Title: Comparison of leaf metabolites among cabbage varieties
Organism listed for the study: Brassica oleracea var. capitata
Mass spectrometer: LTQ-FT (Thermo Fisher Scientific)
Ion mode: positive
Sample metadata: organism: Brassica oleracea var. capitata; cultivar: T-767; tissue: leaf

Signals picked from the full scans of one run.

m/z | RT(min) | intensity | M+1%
378.018 | 54.76 | 2.0e4 | -
1000.287 | 54.79 | 1.5e4 | -
1139.620 | 54.79 | 1.3e4 | -
1148.327 | 54.79 | 1.1e4 | -
703.212 | 54.79 | 1.1e4 | -
628.172 | 54.79 | 4.7e3 | -
497.111 | 54.82 | 1.0e4 | -
1369.384 | 54.87 | 1.8e4 | -
1146.328 | 54.90 | 9.4e3 | 108
235.166 | 54.96 | 3.3e4 | -
1495.744 | 54.99 | 1.6e4 | -
469.354 | 55.05 | 3.2e4 | -
235.174 | 55.05 | 2.5e4 | -
609.229 | 55.05 | 2.5e4 | -
235.185 | 55.05 | 1.8e4 | -
811.342 | 55.05 | 1.5e4 | -
359.750 | 55.08 | 1.7e4 | -
818.371 | 55.08 | 1.1e4 | -
1080.889 | 55.10 | 2.9e4 | 108
818.395 | 55.10 | 9.5e3 | -
1080.555 | 55.16 | 3.4e4 | 70
540.933 | 55.16 | 1.5e4 | 64
541.616 | 55.18 | 1.5e4 | -
309.986 | 55.18 | 1.0e4 | -
1123.056 | 55.18 | 5.2e3 | -
267.951 | 55.26 | 1.5e4 | -
265.954 | 55.34 | 2.8e4 | -
310.994 | 55.34 | 8.5e3 | -
312.998 | 55.36 | 2.6e4 | -
1141.661 | 55.36 | 6.3e3 | -
810.328 | 55.36 | 5.1e3 | -
810.340 | 55.39 | 2.7e4 | -
1217.519 | 55.39 | 7.4e3 | -
236.184 | 55.41 | 3.5e4 | -
1124.537 | 55.44 | 3.5e3 | -
811.961 | 55.49 | 3.6e3 | -
307.989 | 55.51 | 1.7e4 | -
313.991 | 55.51 | 1.7e4 | -
269.947 | 55.51 | 1.7e4 | -
308.997 | 55.51 | 1.4e4 | -
